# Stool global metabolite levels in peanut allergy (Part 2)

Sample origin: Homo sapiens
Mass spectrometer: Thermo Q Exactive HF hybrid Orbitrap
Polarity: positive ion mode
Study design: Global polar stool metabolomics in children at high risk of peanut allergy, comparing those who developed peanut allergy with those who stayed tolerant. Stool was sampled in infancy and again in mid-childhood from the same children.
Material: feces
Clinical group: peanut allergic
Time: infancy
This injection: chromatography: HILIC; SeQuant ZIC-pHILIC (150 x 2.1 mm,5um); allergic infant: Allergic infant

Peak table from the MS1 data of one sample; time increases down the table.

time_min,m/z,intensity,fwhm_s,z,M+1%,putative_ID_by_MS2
3.21,194.1180,1.5e6,12,1,8,C11H16NO2+
3.24,628.3837,1.2e6,24,2,61,
3.27,213.1600,2.8e7,13,1,9,C11H21N2O2+
3.30,171.1494,2.2e7,11,1,7,C9H19N2O+
3.30,210.1128,3.5e6,11,1,8,C11H16NO3+
3.30,303.1705,1.4e6,15,1,16,C17H23N2O3+
3.30,236.1285,1.1e6,11,-,-,
3.33,476.3086,1.7e6,15,1,19,
3.33,520.3334,1.3e6,15,1,21,
3.33,564.3614,1.2e6,15,1,22,
3.37,279.1705,7.9e6,11,1,8,
3.37,243.1707,1.8e6,11,1,11,
3.37,476.3060,1.5e6,13,1,21,
3.37,785.5930,1.1e6,12,1,49,
3.40,360.1013,4.7e7,12,1,11,C17H18N3O4S+
3.40,346.1223,1.1e7,13,1,9,
3.40,357.2791,6.1e6,10,1,17,
3.40,202.1440,4.5e6,10,1,6,C10H20NO3+
3.40,221.0745,3.6e6,12,1,10,2-(4-Morpholinyl)benzothiazole; C11H12N2OS [M+H]+
3.40,432.2804,2.4e6,12,1,16,
3.40,330.2390,1.2e6,12,1,14,
3.43,593.3334,5.4e7,12,1,23,
3.43,234.1338,6.8e6,10,1,6,
3.43,274.1439,4.1e6,14,1,9,
3.43,388.2541,3.8e6,10,1,10,C16H34O9 [M+NH4]+
3.43,314.2077,1.7e6,12,-,-,
3.43,354.2027,1.7e6,12,1,15,C17H28N3O5+
3.43,348.1012,1.5e6,14,1,15,
3.46,591.3185,9.7e7,14,1,34,
3.46,245.1862,3.2e7,10,1,8,
3.46,344.2283,5.3e6,10,1,10,C14H30O8 [M+NH4]+
3.46,220.1005,1.3e6,8,-,-,
3.50,424.3062,1.5e7,10,1,8,C24H42NO5+
3.50,265.1548,4.6e6,8,1,9,Valylphenylalanine; C14H20N2O3 [M+H]+
3.50,425.3090,2.1e6,10,-,-,
3.53,168.1021,5.9e6,14,1,7,C9H14NO2+
3.53,300.2019,5.0e6,8,1,8,C12H26O7 [M+NH4]+
3.53,362.1173,2.3e6,12,1,16,
3.53,832.5941,2.0e6,8,1,49,
3.53,653.4741,1.1e6,8,1,40,
3.56,834.6100,2.9e7,8,1,38,
3.56,373.2739,1.1e7,12,1,14,
3.56,298.1552,9.9e6,12,1,6,
3.56,355.2633,6.7e6,12,1,15,
3.56,817.5825,5.4e6,8,1,43,
3.56,639.4587,4.1e6,10,1,37,
3.56,256.1757,1.5e6,15,1,10,
3.56,216.0692,1.2e6,10,-,-,
3.56,319.1658,1.1e6,16,1,18,
3.59,426.3216,1.4e8,14,1,25,
3.59,231.1706,3.9e7,20,1,8,C11H23N2O3+
3.59,360.1921,1.5e6,10,1,40,
3.59,671.4278,1.4e6,12,1,37,
3.59,332.2182,1.1e6,14,1,18,
3.59,376.0957,1.0e6,17,1,21,
3.63,263.1394,6.7e6,23,1,8,
3.63,635.3412,4.5e6,12,1,29,
3.66,534.2931,7.1e6,11,1,18,C26H40N5O7+
3.66,184.0608,1.4e6,17,-,-,
3.69,249.1269,1.9e6,23,-,-,C10H21N2O3S+
3.73,182.0815,8.8e6,26,1,6,C9H12NO3+
3.73,332.1067,3.3e6,25,1,10,
3.73,144.0658,3.2e6,11,1,4,C6H10NO3+
3.73,174.1128,2.2e6,21,-,-,C8H16NO3+
3.73,188.1284,2.0e6,23,-,-,
3.73,295.1649,1.4e6,54,1,19,
3.83,114.0918,5.4e6,14,1,3,
3.86,244.0971,2.8e6,21,-,-,C14H14NO3+
3.86,212.0954,2.6e6,17,1,6,
3.86,145.0975,1.2e6,15,-,-,
3.89,316.1116,1.6e7,23,1,8,Omeprazole 4-desmethylthioether; C16H17N3O2S [M+H]+
3.92,254.1500,3.0e7,20,1,7,C12H20N3O3+
3.92,391.2074,9.9e6,20,1,9,C17H31N2O8+
3.92,425.1911,3.5e6,33,-,-,
3.95,392.2091,1.0e6,58,-,-,
4.03,100.0576,2.9e6,6,-,-,
4.06,100.0942,4.8e6,19,1,8,
4.06,332.1075,1.2e6,31,-,-,
4.06,100.0858,1.1e6,24,-,-,
4.09,100.0587,4.1e6,8,-,-,
4.09,141.1025,2.5e6,21,-,-,
4.09,104.0711,1.1e6,21,-,-,
4.11,100.0938,4.5e6,6,1,8,
4.11,101.0732,2.3e6,19,-,-,
4.14,100.0762,9.8e8,24,1,7,
4.14,231.1710,2.2e6,10,-,-,C11H23N2O3+
4.17,199.1441,3.3e8,18,1,10,
4.17,254.1501,9.3e6,16,-,-,C12H20N3O3+
4.17,391.2085,3.7e6,13,-,-,C17H31N2O8+
4.17,100.0952,1.7e6,6,-,-,
4.17,181.0431,1.1e6,16,-,-,
4.19,249.1276,1.2e6,26,-,-,
4.22,100.0946,4.4e6,20,-,-,
4.25,295.1663,1.2e6,29,-,-,
4.27,184.0973,2.3e6,28,-,-,C9H14NO3+
4.27,168.1136,1.2e6,24,1,9,C8H14N3O+
4.33,100.0585,4.0e6,7,-,-,
4.36,235.1817,1.5e6,42,-,-,C14H23N2O+
4.38,425.1934,1.5e6,12,-,-,
4.41,217.1548,1.9e7,28,1,5,
4.44,118.0867,1.4e6,18,-,-,
4.44,346.0843,1.0e6,64,-,-,C16H16N3O4S+
4.47,160.0972,1.2e6,16,1,10,
4.52,229.1550,2.5e7,93,-,-,
4.52,131.0818,4.0e6,13,1,4,
4.52,192.0692,2.1e6,27,-,-,C7H14NO3S+
4.52,251.1505,2.0e6,23,-,-,
4.55,89.0716,3.9e6,13,-,-,
4.55,346.0869,1.3e6,47,-,-,C16H16N3O4S+
4.55,326.1070,1.2e6,47,-,-,
4.63,284.1394,3.0e6,28,-,-,C16H18N3O2+
4.63,127.0506,1.8e6,33,-,-,Thymine; C5H6N2O2 [M+H]+
4.63,326.1092,1.1e6,48,-,-,
4.68,235.0530,2.7e6,14,1,12,
4.73,243.0976,1.5e6,27,-,-,
4.76,235.1191,8.1e8,33,1,12,Cyclo(his-pro); C11H14N4O2 [M+H]+
4.76,199.1080,2.1e6,33,-,-,
4.76,358.1330,2.1e6,37,1,15,C12H24NO11+
4.78,236.1179,5.1e6,29,1,6,
4.81,235.0554,2.8e6,23,1,12,
4.81,210.1128,1.5e6,58,1,12,
4.87,358.1353,1.9e6,37,-,-,C12H24NO11+
4.91,154.0976,2.6e7,24,1,3,N-Acetylhistamine; C7H11N3O [M+H]+
4.94,226.1188,7.2e7,30,1,9,
4.94,209.0924,6.8e6,27,1,7,C10H13N2O3+
4.99,174.1128,2.3e6,48,-,-,C8H16NO3+
5.02,69.0455,2.6e6,13,-,-,
5.02,425.1925,2.3e6,21,-,-,C20H29N2O8+
5.02,302.0957,2.3e6,24,1,11,
5.02,230.1585,1.8e6,80,1,7,
5.02,214.1190,1.3e6,23,-,-,C9H16N3O3+
5.05,153.0661,1.1e7,18,1,4,
5.05,281.1498,1.3e6,42,-,-,Val-Tyr; C14H20N2O4 [M+H]+
5.08,237.1346,2.0e6,22,1,10,C11H17N4O2+
5.08,83.0611,1.0e6,115,-,-,
5.10,203.1393,2.9e7,40,-,-,
5.10,218.0927,3.3e6,34,1,10,
5.10,115.0507,1.2e6,17,-,-,
5.13,185.0925,1.2e6,23,1,10,C8H13N2O3+
5.22,277.1269,1.9e6,29,1,10,
5.22,204.1427,1.3e6,40,-,-,
5.22,283.1086,1.1e6,40,1,20,C16H15N2O3+
5.24,255.1453,1.3e8,27,1,11,C11H19N4O3+
5.24,238.1187,3.4e7,26,1,7,C11H16N3O3+
5.24,116.0710,2.0e7,19,1,2,
5.24,277.1278,2.0e6,26,1,9,
5.24,195.1132,1.3e6,24,-,-,
5.27,391.2085,2.0e6,34,-,-,C17H31N2O8+
5.30,151.0617,1.0e7,17,1,3,
5.45,212.1032,1.4e8,25,1,9,
5.45,195.0767,2.3e7,22,1,4,
5.45,298.1289,3.7e6,33,1,12,C14H20NO6+
5.45,251.1142,3.0e6,23,-,-,C11H15N4O3+
5.47,233.1500,3.0e7,41,1,5,
5.47,377.1921,2.1e7,28,1,6,C16H29N2O8+
5.47,248.1495,1.7e7,35,-,-,C11H22NO5+
5.47,230.1391,1.7e6,33,1,10,C11H20NO4+
5.47,326.2064,1.2e6,63,1,21,
5.50,378.1937,1.2e6,32,1,19,
5.50,326.2085,1.1e6,67,1,24,
5.58,124.0397,1.1e8,27,1,6,
5.58,80.0502,3.5e6,155,-,-,
5.58,148.0972,1.5e6,18,-,-,
5.60,240.0869,1.8e6,20,1,10,
5.63,113.0715,6.2e6,16,1,2,C5H9N2O+
5.63,154.0616,1.8e6,22,1,7,
5.66,279.1345,4.6e6,27,1,7,tyrosyl-proline; C14H18N2O4 [M+H]+
5.69,209.0926,6.6e6,28,1,5,
5.69,217.1187,4.0e6,25,1,5,
5.69,221.0959,1.5e6,34,-,-,C8H17N2O3S+
5.71,453.1969,1.4e6,27,1,19,C20H29N4O8+
5.77,227.1030,1.2e8,40,1,11,PyroGlu-Pro; C10H14N2O4 [M+H]+
5.77,453.1995,1.5e6,17,1,17,C20H29N4O8+
5.77,269.1612,1.5e6,31,1,11,
5.82,113.0351,1.3e6,14,-,-,
5.84,488.2590,1.3e6,63,1,23,
5.84,269.1617,1.2e6,13,1,13,
5.87,190.1079,2.3e6,28,1,6,
5.90,284.0979,1.1e7,26,1,3,C9H18NO9+
5.90,246.1339,1.6e6,32,-,-,C11H20NO5+
5.90,415.2201,1.4e6,23,1,12,
5.93,116.0711,5.8e7,19,1,4,
5.93,189.1236,4.3e7,44,-,-,
5.93,415.2177,1.3e6,15,1,20,
5.96,236.1133,1.4e6,21,1,8,
6.04,190.1270,2.4e6,34,-,-,
6.07,264.1444,3.8e7,39,1,6,
6.07,154.0503,1.7e6,20,1,8,
6.09,188.0923,2.0e6,51,1,7,
6.14,158.0815,1.1e7,36,1,3,
6.16,219.1343,3.2e7,48,1,5,
6.16,153.0661,2.7e7,22,1,5,C7H9N2O2+
6.16,160.0971,9.7e6,25,1,4,
6.16,260.1608,9.4e6,27,1,4,
6.16,213.0874,4.2e6,19,1,6,
6.16,377.1924,1.8e6,16,-,-,C16H29N2O8+
6.16,160.1336,1.8e6,18,-,-,
6.19,257.1135,6.2e6,16,1,4,C11H17N2O5+
6.19,391.2078,6.1e6,31,-,-,C17H31N2O8+
6.19,351.1764,1.4e6,30,1,12,C14H27N2O8+
